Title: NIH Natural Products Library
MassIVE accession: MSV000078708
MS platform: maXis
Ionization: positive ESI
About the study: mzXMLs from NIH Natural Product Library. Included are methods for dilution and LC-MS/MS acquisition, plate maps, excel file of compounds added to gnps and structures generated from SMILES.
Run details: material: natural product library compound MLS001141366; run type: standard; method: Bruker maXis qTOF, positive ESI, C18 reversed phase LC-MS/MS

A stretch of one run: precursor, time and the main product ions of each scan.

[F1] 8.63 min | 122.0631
pico 106.066 intens. 100; pico 107.074 intens. 90; pico 107.097 intens. 27; pico 108.071 intens. 26

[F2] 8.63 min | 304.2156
pico 113.058 intens. 30; pico 123.986 intens. 11; pico 198.063 intens. 27; pico 212.239 intens. 100; pico 213.243 intens. 27; pico 262.168 intens. 17; pico 274.141 intens. 28; pico 288.139 intens. 28

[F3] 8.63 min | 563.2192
pico 107.970 intens. 73; pico 158.960 intens. 60; pico 217.112 intens. 48; pico 223.097 intens. 56; pico 226.947 intens. 100; pico 267.271 intens. 42; pico 275.864 intens. 50; pico 282.279 intens. 63; pico 291.201 intens. 46; pico 371.179 intens. 52; pico 377.208 intens. 50; pico 419.229 intens. 44; pico 421.204 intens. 45; pico 426.144 intens. 42; pico 461.273 intens. 58; pico 475.336 intens. 70; pico 559.507 intens. 68; pico 560.309 intens. 51; pico 560.357 intens. 44; pico 560.525 intens. 63; pico 561.400 intens. 95; pico 561.529 intens. 69

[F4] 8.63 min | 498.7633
pico 112.876 intens. 18; pico 128.142 intens. 29; pico 158.963 intens. 100; pico 159.969 intens. 16; pico 178.995 intens. 23; pico 201.167 intens. 26; pico 224.929 intens. 19; pico 258.152 intens. 23; pico 286.897 intens. 30; pico 369.272 intens. 26; pico 408.170 intens. 26; pico 414.288 intens. 26; pico 417.348 intens. 16; pico 422.831 intens. 19; pico 434.899 intens. 26; pico 455.283 intens. 16; pico 455.312 intens. 21; pico 457.328 intens. 16; pico 461.564 intens. 20; pico 484.333 intens. 26; pico 496.825 intens. 30; pico 497.198 intens. 16

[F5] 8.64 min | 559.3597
pico 123.946 intens. 56; pico 129.987 intens. 52; pico 135.006 intens. 49; pico 158.961 intens. 53; pico 162.943 intens. 59; pico 182.121 intens. 56; pico 193.925 intens. 77; pico 201.150 intens. 49; pico 226.035 intens. 47; pico 269.116 intens. 47; pico 282.966 intens. 58; pico 289.356 intens. 62; pico 308.147 intens. 55; pico 357.131 intens. 52; pico 359.094 intens. 62; pico 371.168 intens. 51; pico 451.300 intens. 52; pico 466.503 intens. 56; pico 524.339 intens. 59; pico 556.850 intens. 59; pico 557.439 intens. 100; pico 557.855 intens. 55

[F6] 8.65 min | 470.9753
pico 112.078 intens. 9; pico 116.053 intens. 70; pico 117.055 intens. 9; pico 118.150 intens. 7; pico 128.141 intens. 7; pico 129.985 intens. 14; pico 143.109 intens. 8; pico 172.114 intens. 100; pico 173.122 intens. 17; pico 174.106 intens. 7; pico 210.071 intens. 8; pico 270.018 intens. 8; pico 287.029 intens. 9; pico 293.870 intens. 7; pico 294.017 intens. 8; pico 315.322 intens. 7; pico 403.207 intens. 10; pico 407.234 intens. 8; pico 407.262 intens. 8; pico 468.366 intens. 7; pico 469.331 intens. 11; pico 469.378 intens. 24

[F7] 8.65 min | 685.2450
pico 203.824 intens. 38; pico 222.147 intens. 53; pico 226.958 intens. 40; pico 233.973 intens. 41; pico 294.932 intens. 53; pico 297.257 intens. 42; pico 315.174 intens. 43; pico 323.231 intens. 41; pico 373.164 intens. 37; pico 384.151 intens. 42; pico 458.380 intens. 44; pico 483.239 intens. 47; pico 577.363 intens. 64; pico 586.889 intens. 43; pico 599.184 intens. 44; pico 601.199 intens. 44; pico 634.304 intens. 54; pico 650.917 intens. 52; pico 681.562 intens. 36; pico 682.467 intens. 36; pico 683.423 intens. 100; pico 683.518 intens. 61

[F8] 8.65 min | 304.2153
pico 137.931 intens. 4; pico 172.110 intens. 10; pico 174.941 intens. 40; pico 212.233 intens. 100; pico 224.771 intens. 10; pico 265.160 intens. 29; pico 289.177 intens. 21

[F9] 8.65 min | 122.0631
pico 106.065 intens. 88; pico 107.073 intens. 100; pico 108.068 intens. 28; pico 120.086 intens. 27

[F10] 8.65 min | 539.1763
pico 129.985 intens. 37; pico 142.936 intens. 64; pico 158.963 intens. 32; pico 224.139 intens. 34; pico 254.259 intens. 27; pico 281.041 intens. 31; pico 282.283 intens. 50; pico 283.020 intens. 31; pico 297.062 intens. 31; pico 327.179 intens. 35; pico 331.176 intens. 31; pico 386.175 intens. 34; pico 388.368 intens. 27; pico 441.209 intens. 40; pico 444.535 intens. 40; pico 497.280 intens. 85; pico 498.279 intens. 100; pico 499.286 intens. 31; pico 506.575 intens. 27; pico 537.286 intens. 27; pico 537.330 intens. 59; pico 537.397 intens. 92

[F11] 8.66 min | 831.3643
pico 173.074 intens. 66; pico 221.084 intens. 31; pico 226.953 intens. 55; pico 242.922 intens. 37; pico 278.977 intens. 32; pico 289.817 intens. 39; pico 318.991 intens. 40; pico 335.216 intens. 42; pico 368.187 intens. 36; pico 437.247 intens. 37; pico 481.268 intens. 35; pico 497.185 intens. 31; pico 589.322 intens. 42; pico 607.345 intens. 53; pico 607.381 intens. 32; pico 608.114 intens. 34; pico 608.340 intens. 51; pico 719.464 intens. 100; pico 721.437 intens. 32; pico 750.919 intens. 40; pico 761.652 intens. 37; pico 775.535 intens. 52

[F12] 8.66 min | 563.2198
pico 135.002 intens. 49; pico 158.962 intens. 88; pico 209.048 intens. 45; pico 226.950 intens. 90; pico 252.874 intens. 46; pico 269.263 intens. 39; pico 281.923 intens. 40; pico 282.281 intens. 43; pico 283.275 intens. 43; pico 305.908 intens. 39; pico 391.697 intens. 44; pico 393.448 intens. 56; pico 429.266 intens. 46; pico 438.251 intens. 40; pico 445.303 intens. 55; pico 497.265 intens. 44; pico 516.433 intens. 41; pico 532.857 intens. 40; pico 560.398 intens. 48; pico 560.514 intens. 52; pico 561.397 intens. 100; pico 561.474 intens. 43

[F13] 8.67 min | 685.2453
pico 158.968 intens. 100; pico 212.136 intens. 61; pico 223.089 intens. 53; pico 223.139 intens. 59; pico 226.951 intens. 74; pico 243.952 intens. 60; pico 298.277 intens. 76; pico 311.324 intens. 56; pico 312.301 intens. 55; pico 383.138 intens. 54; pico 409.768 intens. 52; pico 481.298 intens. 67; pico 546.934 intens. 49; pico 552.318 intens. 49; pico 575.298 intens. 48; pico 577.364 intens. 71; pico 621.418 intens. 63; pico 623.175 intens. 54; pico 625.921 intens. 60; pico 681.443 intens. 49; pico 683.430 intens. 71; pico 683.572 intens. 65

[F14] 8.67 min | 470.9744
pico 116.054 intens. 57; pico 117.052 intens. 9; pico 118.051 intens. 7; pico 119.924 intens. 9; pico 129.992 intens. 8; pico 135.004 intens. 11; pico 137.012 intens. 8; pico 150.932 intens. 8; pico 162.040 intens. 8; pico 172.024 intens. 8; pico 172.055 intens. 13; pico 172.116 intens. 100; pico 263.165 intens. 8; pico 268.023 intens. 7; pico 295.089 intens. 8; pico 296.215 intens. 8; pico 334.736 intens. 9; pico 372.773 intens. 8; pico 395.159 intens. 8; pico 468.414 intens. 10; pico 469.387 intens. 18; pico 469.398 intens. 12

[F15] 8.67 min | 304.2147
pico 107.970 intens. 18; pico 181.914 intens. 21; pico 212.238 intens. 100; pico 213.243 intens. 21; pico 213.273 intens. 13; pico 215.152 intens. 19; pico 233.104 intens. 21; pico 259.128 intens. 19; pico 273.149 intens. 22; pico 287.130 intens. 29; pico 287.158 intens. 20; pico 289.164 intens. 27

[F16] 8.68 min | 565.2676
pico 107.963 intens. 14; pico 135.006 intens. 21; pico 156.985 intens. 19; pico 158.966 intens. 35; pico 213.175 intens. 22; pico 226.949 intens. 46; pico 228.998 intens. 14; pico 242.944 intens. 14; pico 268.284 intens. 13; pico 281.290 intens. 17; pico 282.285 intens. 12; pico 283.161 intens. 13; pico 283.288 intens. 15; pico 309.319 intens. 15; pico 358.155 intens. 13; pico 363.182 intens. 22; pico 427.219 intens. 13; pico 554.041 intens. 18; pico 562.851 intens. 15; pico 562.892 intens. 16; pico 563.382 intens. 100; pico 563.601 intens. 15

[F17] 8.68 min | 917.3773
pico 107.974 intens. 41; pico 184.884 intens. 40; pico 195.000 intens. 44; pico 200.973 intens. 43; pico 226.948 intens. 100; pico 247.100 intens. 61; pico 260.144 intens. 39; pico 261.110 intens. 61; pico 307.122 intens. 42; pico 323.112 intens. 47; pico 333.093 intens. 47; pico 348.957 intens. 44; pico 676.595 intens. 62; pico 695.817 intens. 45; pico 745.468 intens. 50; pico 746.489 intens. 57; pico 789.974 intens. 51; pico 805.523 intens. 47; pico 858.625 intens. 55; pico 913.559 intens. 46; pico 914.674 intens. 60; pico 915.646 intens. 53

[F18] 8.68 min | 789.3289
pico 122.100 intens. 100; pico 129.985 intens. 22; pico 130.158 intens. 39; pico 158.966 intens. 35; pico 205.087 intens. 22; pico 207.105 intens. 20; pico 226.952 intens. 74; pico 231.996 intens. 22; pico 242.157 intens. 24; pico 244.924 intens. 19; pico 279.090 intens. 22; pico 288.159 intens. 24; pico 296.931 intens. 22; pico 355.092 intens. 27; pico 362.936 intens. 20; pico 371.203 intens. 25; pico 424.782 intens. 20; pico 677.452 intens. 28; pico 706.562 intens. 20; pico 732.060 intens. 21; pico 786.514 intens. 22; pico 787.024 intens. 22

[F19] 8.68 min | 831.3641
pico 121.060 intens. 79; pico 173.080 intens. 79; pico 175.081 intens. 71; pico 193.084 intens. 73; pico 221.184 intens. 100; pico 227.960 intens. 75; pico 259.077 intens. 84; pico 270.975 intens. 73; pico 389.271 intens. 77; pico 391.284 intens. 91; pico 607.362 intens. 75; pico 688.491 intens. 75; pico 719.433 intens. 75; pico 719.472 intens. 75; pico 720.507 intens. 87; pico 722.416 intens. 75; pico 749.491 intens. 84; pico 807.998 intens. 89; pico 827.685 intens. 73; pico 828.655 intens. 96; pico 829.013 intens. 79; pico 829.649 intens. 80

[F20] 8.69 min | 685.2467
pico 107.967 intens. 37; pico 146.915 intens. 37; pico 171.014 intens. 43; pico 264.189 intens. 42; pico 294.932 intens. 43; pico 320.881 intens. 41; pico 357.139 intens. 44; pico 361.016 intens. 44; pico 371.162 intens. 41; pico 372.173 intens. 38; pico 465.253 intens. 46; pico 495.327 intens. 40; pico 497.268 intens. 81; pico 529.270 intens. 41; pico 563.841 intens. 38; pico 577.363 intens. 42; pico 578.228 intens. 37; pico 618.538 intens. 39; pico 640.428 intens. 40; pico 681.584 intens. 41; pico 682.077 intens. 37; pico 683.432 intens. 100

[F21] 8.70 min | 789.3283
pico 122.098 intens. 62; pico 130.159 intens. 100; pico 174.931 intens. 43; pico 189.092 intens. 44; pico 207.104 intens. 44; pico 226.947 intens. 66; pico 235.094 intens. 86; pico 243.947 intens. 60; pico 281.061 intens. 50; pico 281.208 intens. 52; pico 355.088 intens. 41; pico 453.147 intens. 46; pico 495.259 intens. 75; pico 509.257 intens. 46; pico 565.303 intens. 52; pico 581.376 intens. 39; pico 612.888 intens. 41; pico 648.355 intens. 39; pico 677.405 intens. 90; pico 678.436 intens. 63; pico 785.615 intens. 39; pico 786.579 intens. 41

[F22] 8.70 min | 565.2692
pico 101.955 intens. 21; pico 136.114 intens. 15; pico 158.963 intens. 18; pico 226.951 intens. 62; pico 227.963 intens. 21; pico 247.225 intens. 17; pico 282.277 intens. 12; pico 299.302 intens. 17; pico 310.313 intens. 18; pico 324.327 intens. 12; pico 324.352 intens. 19; pico 358.155 intens. 11; pico 372.150 intens. 14; pico 443.834 intens. 12; pico 445.295 intens. 15; pico 476.299 intens. 12; pico 499.233 intens. 12; pico 562.391 intens. 15; pico 562.408 intens. 13; pico 563.052 intens. 12; pico 563.274 intens. 13; pico 563.371 intens. 100

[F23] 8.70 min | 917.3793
pico 100.045 intens. 46; pico 226.951 intens. 66; pico 246.246 intens. 47; pico 257.151 intens. 43; pico 259.094 intens. 44; pico 265.965 intens. 49; pico 267.991 intens. 51; pico 286.954 intens. 45; pico 315.090 intens. 100; pico 323.106 intens. 44; pico 333.103 intens. 68; pico 343.137 intens. 44; pico 633.356 intens. 50; pico 677.970 intens. 54; pico 704.558 intens. 50; pico 745.471 intens. 48; pico 745.513 intens. 52; pico 761.515 intens. 46; pico 789.961 intens. 52; pico 802.552 intens. 66; pico 858.616 intens. 52; pico 915.664 intens. 50

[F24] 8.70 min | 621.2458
pico 123.103 intens. 78; pico 158.966 intens. 61; pico 197.979 intens. 61; pico 198.977 intens. 58; pico 232.830 intens. 61; pico 242.922 intens. 70; pico 265.965 intens. 81; pico 267.261 intens. 70; pico 283.258 intens. 58; pico 309.325 intens. 58; pico 311.300 intens. 71; pico 357.153 intens. 71; pico 452.823 intens. 55; pico 461.354 intens. 54; pico 559.916 intens. 72; pico 576.391 intens. 52; pico 585.381 intens. 68; pico 588.124 intens. 55; pico 618.484 intens. 71; pico 618.632 intens. 51; pico 618.929 intens. 67; pico 619.422 intens. 100

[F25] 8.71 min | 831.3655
pico 132.083 intens. 19; pico 165.140 intens. 18; pico 168.143 intens. 19; pico 171.145 intens. 18; pico 172.116 intens. 21; pico 173.076 intens. 100; pico 183.086 intens. 17; pico 243.944 intens. 20; pico 268.946 intens. 18; pico 279.089 intens. 17; pico 420.314 intens. 20; pico 477.289 intens. 22; pico 533.270 intens. 25; pico 548.745 intens. 19; pico 582.932 intens. 21; pico 588.563 intens. 22; pico 607.336 intens. 29; pico 641.416 intens. 24; pico 645.399 intens. 26; pico 719.477 intens. 33; pico 720.457 intens. 41; pico 817.017 intens. 21

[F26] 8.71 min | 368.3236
pico 109.100 intens. 82; pico 178.181 intens. 31; pico 184.890 intens. 87; pico 202.917 intens. 9; pico 268.251 intens. 51; pico 284.297 intens. 100; pico 285.295 intens. 96; pico 296.845 intens. 29; pico 301.175 intens. 40; pico 324.329 intens. 67; pico 325.127 intens. 55; pico 329.191 intens. 76; pico 352.408 intens. 85; pico 366.188 intens. 58

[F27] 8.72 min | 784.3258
pico 106.067 intens. 5; pico 107.074 intens. 8; pico 107.968 intens. 5; pico 122.097 intens. 100; pico 123.099 intens. 26; pico 124.087 intens. 11; pico 147.116 intens. 5; pico 158.964 intens. 5; pico 168.100 intens. 5; pico 226.950 intens. 7; pico 285.201 intens. 4; pico 327.079 intens. 4; pico 350.897 intens. 5; pico 402.237 intens. 4; pico 445.245 intens. 4; pico 452.798 intens. 5; pico 495.262 intens. 6; pico 496.269 intens. 5; pico 505.273 intens. 6; pico 781.484 intens. 4; pico 781.545 intens. 5; pico 782.599 intens. 5

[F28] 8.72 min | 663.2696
pico 107.056 intens. 14; pico 310.093 intens. 14; pico 320.867 intens. 14; pico 327.078 intens. 40; pico 363.169 intens. 13; pico 383.142 intens. 61; pico 388.392 intens. 14; pico 439.201 intens. 64; pico 440.206 intens. 23; pico 441.217 intens. 21; pico 473.103 intens. 16; pico 495.267 intens. 100; pico 496.266 intens. 31; pico 496.329 intens. 13; pico 497.278 intens. 23; pico 508.454 intens. 13; pico 551.326 intens. 55; pico 551.860 intens. 15; pico 552.326 intens. 25; pico 552.341 intens. 19; pico 607.384 intens. 15; pico 661.462 intens. 18

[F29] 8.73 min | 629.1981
pico 134.090 intens. 71; pico 135.004 intens. 73; pico 158.969 intens. 61; pico 177.112 intens. 100; pico 185.890 intens. 79; pico 204.054 intens. 71; pico 218.917 intens. 61; pico 232.099 intens. 80; pico 255.238 intens. 64; pico 324.991 intens. 77; pico 427.304 intens. 82; pico 496.360 intens. 80; pico 520.988 intens. 64; pico 563.357 intens. 66; pico 567.904 intens. 66; pico 599.916 intens. 79; pico 613.229 intens. 80; pico 615.276 intens. 79; pico 622.093 intens. 68; pico 626.397 intens. 71; pico 626.907 intens. 87; pico 627.465 intens. 62

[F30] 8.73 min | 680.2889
pico 129.993 intens. 18; pico 166.154 intens. 16; pico 287.903 intens. 18; pico 297.281 intens. 16; pico 338.065 intens. 17; pico 383.137 intens. 41; pico 439.201 intens. 58; pico 439.823 intens. 19; pico 440.208 intens. 54; pico 441.272 intens. 16; pico 495.262 intens. 100; pico 496.274 intens. 27; pico 551.331 intens. 81; pico 552.324 intens. 30; pico 607.393 intens. 24; pico 608.381 intens. 49; pico 609.400 intens. 29; pico 663.447 intens. 24; pico 664.462 intens. 21; pico 677.470 intens. 34; pico 678.087 intens. 17; pico 678.442 intens. 22

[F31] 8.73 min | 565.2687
pico 158.964 intens. 9; pico 175.036 intens. 11; pico 216.246 intens. 8; pico 216.922 intens. 8; pico 226.951 intens. 22; pico 237.110 intens. 9; pico 254.243 intens. 8; pico 281.295 intens. 8; pico 282.287 intens. 8; pico 284.764 intens. 8; pico 292.895 intens. 8; pico 309.336 intens. 7; pico 310.306 intens. 8; pico 312.319 intens. 10; pico 327.215 intens. 7; pico 331.202 intens. 7; pico 387.247 intens. 9; pico 503.364 intens. 7; pico 562.413 intens. 8; pico 562.567 intens. 8; pico 562.869 intens. 7; pico 563.379 intens. 100

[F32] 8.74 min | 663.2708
pico 147.117 intens. 15; pico 242.972 intens. 10; pico 270.034 intens. 10; pico 311.291 intens. 10; pico 312.294 intens. 10; pico 327.078 intens. 34; pico 328.082 intens. 10; pico 383.139 intens. 48; pico 412.900 intens. 10; pico 436.457 intens. 10; pico 439.203 intens. 78; pico 440.208 intens. 30; pico 441.207 intens. 14; pico 495.264 intens. 100; pico 496.266 intens. 38; pico 497.267 intens. 15; pico 551.329 intens. 72; pico 552.329 intens. 33; pico 607.399 intens. 30; pico 608.402 intens. 12; pico 661.463 intens. 40; pico 661.500 intens. 13

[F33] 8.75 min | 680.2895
pico 135.001 intens. 11; pico 147.111 intens. 14; pico 322.162 intens. 13; pico 327.076 intens. 15; pico 383.139 intens. 49; pico 384.143 intens. 21; pico 430.998 intens. 11; pico 439.201 intens. 49; pico 439.873 intens. 11; pico 440.206 intens. 19; pico 442.226 intens. 12; pico 495.261 intens. 100; pico 496.271 intens. 51; pico 497.284 intens. 11; pico 551.329 intens. 60; pico 552.341 intens. 21; pico 553.321 intens. 12; pico 607.391 intens. 57; pico 608.387 intens. 36; pico 637.883 intens. 11; pico 663.448 intens. 23; pico 678.472 intens. 12

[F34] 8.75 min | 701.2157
pico 129.987 intens. 30; pico 158.967 intens. 40; pico 226.952 intens. 100; pico 226.979 intens. 32; pico 248.937 intens. 29; pico 261.183 intens. 27; pico 271.282 intens. 23; pico 281.936 intens. 29; pico 305.258 intens. 27; pico 311.299 intens. 27; pico 312.298 intens. 27; pico 371.168 intens. 25; pico 478.055 intens. 37; pico 534.425 intens. 34; pico 619.420 intens. 30; pico 653.616 intens. 26; pico 659.384 intens. 23; pico 665.901 intens. 25; pico 698.460 intens. 28; pico 698.968 intens. 30; pico 699.433 intens. 25; pico 699.489 intens. 25

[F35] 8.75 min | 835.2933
pico 133.048 intens. 8; pico 136.009 intens. 7; pico 139.030 intens. 7; pico 140.897 intens. 7; pico 156.990 intens. 7; pico 170.100 intens. 8; pico 172.110 intens. 15; pico 173.078 intens. 100; pico 173.122 intens. 8; pico 174.085 intens. 27; pico 176.138 intens. 8; pico 226.953 intens. 17; pico 274.926 intens. 10; pico 283.114 intens. 7; pico 362.922 intens. 12; pico 481.870 intens. 7; pico 495.208 intens. 7; pico 685.424 intens. 7; pico 686.434 intens. 11; pico 687.515 intens. 7; pico 831.584 intens. 10; pico 833.595 intens. 10

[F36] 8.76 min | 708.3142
pico 125.964 intens. 47; pico 218.002 intens. 37; pico 247.103 intens. 44; pico 383.134 intens. 57; pico 383.158 intens. 48; pico 385.256 intens. 40; pico 439.196 intens. 45; pico 476.082 intens. 38; pico 495.263 intens. 100; pico 551.325 intens. 74; pico 553.348 intens. 40; pico 589.515 intens. 39; pico 607.385 intens. 83; pico 608.391 intens. 84; pico 641.481 intens. 56; pico 663.445 intens. 56; pico 664.438 intens. 53; pico 670.474 intens. 37; pico 686.443 intens. 54; pico 687.471 intens. 66; pico 705.459 intens. 72; pico 706.519 intens. 55

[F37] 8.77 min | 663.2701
pico 152.005 intens. 8; pico 251.045 intens. 11; pico 307.103 intens. 13; pico 311.283 intens. 16; pico 327.076 intens. 27; pico 328.086 intens. 19; pico 383.141 intens. 57; pico 384.145 intens. 20; pico 439.201 intens. 86; pico 440.204 intens. 39; pico 466.446 intens. 9; pico 495.263 intens. 100; pico 496.263 intens. 40; pico 497.267 intens. 9; pico 497.283 intens. 11; pico 551.328 intens. 68; pico 552.083 intens. 8; pico 552.327 intens. 31; pico 553.328 intens. 10; pico 607.384 intens. 12; pico 608.389 intens. 12; pico 661.469 intens. 13

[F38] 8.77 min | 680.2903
pico 249.125 intens. 6; pico 251.039 intens. 8; pico 327.068 intens. 8; pico 338.946 intens. 6; pico 383.135 intens. 24; pico 384.152 intens. 13; pico 397.199 intens. 7; pico 439.200 intens. 66; pico 440.198 intens. 17; pico 495.016 intens. 6; pico 495.264 intens. 100; pico 496.265 intens. 28; pico 497.278 intens. 9; pico 551.325 intens. 54; pico 552.330 intens. 16; pico 553.329 intens. 7; pico 607.389 intens. 26; pico 608.387 intens. 18; pico 663.452 intens. 16; pico 675.021 intens. 6; pico 677.474 intens. 12; pico 678.445 intens. 14

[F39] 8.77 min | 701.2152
pico 158.966 intens. 88; pico 226.954 intens. 100; pico 259.166 intens. 35; pico 337.098 intens. 40; pico 344.247 intens. 44; pico 351.176 intens. 58; pico 373.341 intens. 40; pico 385.185 intens. 41; pico 419.212 intens. 44; pico 455.125 intens. 36; pico 485.309 intens. 48; pico 499.263 intens. 39; pico 530.217 intens. 37; pico 545.397 intens. 35; pico 563.389 intens. 35; pico 571.370 intens. 44; pico 633.481 intens. 36; pico 665.452 intens. 51; pico 685.422 intens. 57; pico 697.948 intens. 37; pico 699.461 intens. 36; pico 699.537 intens. 59

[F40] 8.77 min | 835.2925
pico 113.984 intens. 5; pico 122.867 intens. 5; pico 172.111 intens. 20; pico 173.079 intens. 100; pico 174.124 intens. 8; pico 175.120 intens. 24; pico 176.122 intens. 5; pico 176.143 intens. 12; pico 226.950 intens. 14; pico 233.942 intens. 5; pico 298.916 intens. 5; pico 307.124 intens. 6; pico 347.211 intens. 4; pico 352.221 intens. 4; pico 362.907 intens. 4; pico 430.923 intens. 6; pico 447.906 intens. 5; pico 655.397 intens. 5; pico 685.442 intens. 6; pico 720.476 intens. 6; pico 832.593 intens. 10; pico 833.611 intens. 13

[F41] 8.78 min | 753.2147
pico 144.929 intens. 9; pico 158.961 intens. 7; pico 199.170 intens. 7; pico 256.125 intens. 7; pico 275.893 intens. 7; pico 300.139 intens. 7; pico 355.065 intens. 7; pico 400.179 intens. 7; pico 485.410 intens. 9; pico 495.281 intens. 9; pico 496.268 intens. 8; pico 510.299 intens. 9; pico 531.410 intens. 7; pico 552.329 intens. 10; pico 685.433 intens. 100; pico 686.440 intens. 69; pico 687.438 intens. 23; pico 709.388 intens. 7; pico 750.411 intens. 11; pico 750.536 intens. 7; pico 751.458 intens. 12; pico 751.526 intens. 8

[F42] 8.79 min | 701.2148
pico 135.001 intens. 30; pico 158.967 intens. 50; pico 173.074 intens. 23; pico 226.949 intens. 100; pico 245.189 intens. 34; pico 311.306 intens. 32; pico 312.297 intens. 25; pico 353.833 intens. 21; pico 362.931 intens. 48; pico 365.899 intens. 25; pico 395.392 intens. 32; pico 466.919 intens. 23; pico 488.692 intens. 21; pico 519.371 intens. 27; pico 557.253 intens. 24; pico 584.398 intens. 37; pico 664.462 intens. 25; pico 685.422 intens. 22; pico 686.471 intens. 23; pico 688.997 intens. 23; pico 695.810 intens. 22; pico 699.490 intens. 25

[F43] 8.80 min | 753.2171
pico 226.950 intens. 18; pico 231.826 intens. 14; pico 265.959 intens. 11; pico 274.144 intens. 11; pico 294.942 intens. 14; pico 308.996 intens. 11; pico 395.250 intens. 14; pico 404.239 intens. 10; pico 407.816 intens. 11; pico 431.237 intens. 11; pico 432.248 intens. 13; pico 439.190 intens. 10; pico 449.259 intens. 13; pico 481.267 intens. 11; pico 495.272 intens. 11; pico 515.324 intens. 13; pico 547.124 intens. 14; pico 683.450 intens. 13; pico 685.432 intens. 100; pico 686.436 intens. 81; pico 749.517 intens. 15; pico 751.499 intens. 11

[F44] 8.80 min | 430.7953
pico 158.966 intens. 34; pico 166.090 intens. 40; pico 194.222 intens. 34; pico 226.952 intens. 40; pico 227.951 intens. 21; pico 251.120 intens. 25; pico 284.300 intens. 31; pico 289.095 intens. 30; pico 299.120 intens. 21; pico 306.158 intens. 33; pico 311.299 intens. 100; pico 313.304 intens. 34; pico 313.984 intens. 10; pico 353.200 intens. 25; pico 386.264 intens. 36; pico 399.193 intens. 24; pico 428.308 intens. 28; pico 429.282 intens. 43

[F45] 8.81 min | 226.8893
pico 111.079 intens. 18; pico 116.968 intens. 50; pico 129.065 intens. 42; pico 166.062 intens. 48; pico 168.061 intens. 38; pico 169.094 intens. 64; pico 180.058 intens. 36; pico 182.080 intens. 47; pico 183.089 intens. 56; pico 185.100 intens. 44; pico 185.128 intens. 14; pico 186.112 intens. 50; pico 196.107 intens. 49; pico 197.111 intens. 100; pico 209.110 intens. 49; pico 210.096 intens. 53; pico 210.120 intens. 37; pico 212.147 intens. 44; pico 213.136 intens. 42; pico 223.127 intens. 49; pico 225.135 intens. 54

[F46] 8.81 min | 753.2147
pico 178.981 intens. 11; pico 216.924 intens. 11; pico 226.957 intens. 12; pico 243.940 intens. 12; pico 254.894 intens. 11; pico 303.136 intens. 10; pico 369.207 intens. 12; pico 386.651 intens. 12; pico 391.949 intens. 10; pico 431.252 intens. 10; pico 445.307 intens. 11; pico 552.326 intens. 13; pico 565.510 intens. 12; pico 569.269 intens. 15; pico 584.388 intens. 11; pico 672.722 intens. 12; pico 685.352 intens. 12; pico 685.430 intens. 100; pico 686.439 intens. 81; pico 687.435 intens. 22; pico 694.902 intens. 13; pico 750.489 intens. 14

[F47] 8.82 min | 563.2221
pico 121.067 intens. 21; pico 158.967 intens. 21; pico 180.976 intens. 21; pico 181.043 intens. 21; pico 226.942 intens. 30; pico 234.887 intens. 29; pico 273.173 intens. 24; pico 283.287 intens. 29; pico 309.342 intens. 24; pico 310.341 intens. 22; pico 371.147 intens. 23; pico 409.908 intens. 26; pico 419.224 intens. 22; pico 419.877 intens. 21; pico 422.192 intens. 21; pico 464.763 intens. 25; pico 528.304 intens. 29; pico 560.429 intens. 24; pico 560.523 intens. 21; pico 561.355 intens. 100; pico 561.396 intens. 53; pico 561.473 intens. 28

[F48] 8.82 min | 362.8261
pico 158.966 intens. 28; pico 184.887 intens. 19; pico 226.954 intens. 100; pico 246.084 intens. 25; pico 347.167 intens. 25; pico 360.123 intens. 41; pico 361.220 intens. 29

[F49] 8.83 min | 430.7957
pico 149.138 intens. 46; pico 197.962 intens. 46; pico 226.948 intens. 49; pico 237.852 intens. 35; pico 245.070 intens. 36; pico 268.936 intens. 30; pico 273.011 intens. 42; pico 280.151 intens. 58; pico 311.290 intens. 96; pico 312.298 intens. 100; pico 314.093 intens. 14; pico 357.101 intens. 58; pico 418.813 intens. 44; pico 428.299 intens. 14

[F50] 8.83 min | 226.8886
pico 100.915 intens. 57; pico 114.904 intens. 27; pico 116.976 intens. 45; pico 119.974 intens. 56; pico 124.114 intens. 56; pico 127.009 intens. 19; pico 138.050 intens. 51; pico 151.035 intens. 48; pico 152.061 intens. 32; pico 155.058 intens. 54; pico 157.072 intens. 56; pico 158.074 intens. 36; pico 170.079 intens. 38; pico 183.092 intens. 51; pico 186.117 intens. 32; pico 197.109 intens. 53; pico 208.119 intens. 23; pico 209.111 intens. 35; pico 210.114 intens. 100; pico 211.117 intens. 36; pico 212.129 intens. 57

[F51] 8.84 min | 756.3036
pico 149.104 intens. 24; pico 158.958 intens. 19; pico 172.023 intens. 24; pico 181.085 intens. 22; pico 207.030 intens. 17; pico 215.947 intens. 26; pico 226.945 intens. 56; pico 227.121 intens. 20; pico 255.221 intens. 20; pico 279.162 intens. 21; pico 301.713 intens. 18; pico 383.067 intens. 24; pico 404.046 intens. 18; pico 515.898 intens. 18; pico 551.494 intens. 20; pico 581.831 intens. 17; pico 645.442 intens. 24; pico 654.918 intens. 17; pico 685.430 intens. 95; pico 686.435 intens. 100; pico 687.442 intens. 38; pico 692.564 intens. 19

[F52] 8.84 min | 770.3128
pico 101.109 intens. 9; pico 108.034 intens. 8; pico 108.081 intens. 100; pico 109.080 intens. 27; pico 179.006 intens. 9; pico 179.144 intens. 8; pico 200.955 intens. 8; pico 226.953 intens. 23; pico 251.093 intens. 12; pico 294.930 intens. 7; pico 297.095 intens. 8; pico 327.081 intens. 9; pico 368.228 intens. 8; pico 375.085 intens. 8; pico 495.259 intens. 9; pico 520.338 intens. 8; pico 526.265 intens. 8; pico 642.661 intens. 9; pico 664.508 intens. 8; pico 685.428 intens. 15; pico 766.481 intens. 8; pico 766.988 intens. 9

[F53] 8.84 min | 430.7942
pico 134.925 intens. 29; pico 158.962 intens. 46; pico 159.069 intens. 28; pico 216.125 intens. 32; pico 226.953 intens. 41; pico 240.132 intens. 16; pico 263.132 intens. 9; pico 263.164 intens. 7; pico 301.109 intens. 23; pico 309.272 intens. 24; pico 311.293 intens. 100; pico 312.314 intens. 29; pico 312.353 intens. 32; pico 315.177 intens. 42; pico 345.829 intens. 8; pico 351.758 intens. 4; pico 371.160 intens. 29; pico 386.170 intens. 22; pico 387.246 intens. 26; pico 428.299 intens. 14

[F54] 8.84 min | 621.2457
pico 135.115 intens. 51; pico 158.961 intens. 29; pico 226.966 intens. 29; pico 298.180 intens. 30; pico 301.212 intens. 51; pico 340.381 intens. 33; pico 354.184 intens. 31; pico 359.870 intens. 36; pico 414.207 intens. 38; pico 435.089 intens. 39; pico 440.494 intens. 42; pico 452.136 intens. 32; pico 487.219 intens. 41; pico 491.299 intens. 33; pico 617.463 intens. 38; pico 618.432 intens. 53; pico 618.933 intens. 42; pico 619.399 intens. 79; pico 619.440 intens. 100; pico 619.491 intens. 40; pico 619.527 intens. 42; pico 619.612 intens. 32

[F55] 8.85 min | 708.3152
pico 129.985 intens. 58; pico 213.011 intens. 30; pico 226.948 intens. 35; pico 243.953 intens. 36; pico 268.098 intens. 31; pico 380.427 intens. 35; pico 385.146 intens. 38; pico 420.782 intens. 33; pico 422.769 intens. 44; pico 439.200 intens. 100; pico 495.257 intens. 99; pico 496.274 intens. 36; pico 551.328 intens. 59; pico 607.395 intens. 31; pico 608.385 intens. 72; pico 649.627 intens. 33; pico 664.460 intens. 52; pico 667.353 intens. 30; pico 705.503 intens. 37; pico 705.757 intens. 38; pico 706.450 intens. 52; pico 706.498 intens. 31

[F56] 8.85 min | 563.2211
pico 157.042 intens. 35; pico 158.966 intens. 59; pico 177.157 intens. 29; pico 226.947 intens. 73; pico 243.115 intens. 39; pico 279.279 intens. 34; pico 281.324 intens. 31; pico 282.276 intens. 83; pico 287.146 intens. 29; pico 309.318 intens. 34; pico 310.313 intens. 40; pico 312.321 intens. 29; pico 327.337 intens. 42; pico 357.135 intens. 70; pico 407.233 intens. 44; pico 413.482 intens. 31; pico 533.522 intens. 33; pico 533.849 intens. 47; pico 543.122 intens. 30; pico 544.807 intens. 33; pico 560.405 intens. 36; pico 561.401 intens. 100

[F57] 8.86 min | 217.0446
pico 153.057 intens. 96; pico 159.092 intens. 28; pico 160.100 intens. 100; pico 185.098 intens. 55; pico 185.117 intens. 89; pico 187.121 intens. 70; pico 215.149 intens. 70

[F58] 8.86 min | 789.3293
pico 122.096 intens. 100; pico 123.092 intens. 27; pico 124.086 intens. 37; pico 130.159 intens. 51; pico 161.097 intens. 23; pico 189.089 intens. 32; pico 207.098 intens. 55; pico 226.953 intens. 25; pico 235.094 intens. 37; pico 251.087 intens. 21; pico 261.075 intens. 27; pico 279.087 intens. 47; pico 297.094 intens. 46; pico 305.173 intens. 21; pico 439.185 intens. 21; pico 496.269 intens. 23; pico 505.273 intens. 23; pico 545.376 intens. 24; pico 617.394 intens. 26; pico 729.535 intens. 31; pico 786.594 intens. 32; pico 787.588 intens. 25

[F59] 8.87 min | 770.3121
pico 108.082 intens. 100; pico 109.081 intens. 18; pico 158.959 intens. 12; pico 176.996 intens. 13; pico 194.991 intens. 11; pico 226.946 intens. 25; pico 232.123 intens. 10; pico 235.098 intens. 10; pico 242.919 intens. 10; pico 285.043 intens. 12; pico 298.123 intens. 12; pico 335.225 intens. 23; pico 336.228 intens. 10; pico 350.185 intens. 10; pico 362.936 intens. 10; pico 391.278 intens. 11; pico 430.928 intens. 10; pico 438.305 intens. 13; pico 444.309 intens. 10; pico 617.242 intens. 10; pico 685.436 intens. 19; pico 735.981 intens. 10

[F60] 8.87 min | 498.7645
pico 131.848 intens. 40; pico 158.961 intens. 100; pico 209.100 intens. 39; pico 226.945 intens. 42; pico 240.142 intens. 27; pico 259.167 intens. 32; pico 281.766 intens. 16; pico 285.029 intens. 37; pico 286.028 intens. 38; pico 371.168 intens. 27; pico 408.464 intens. 15
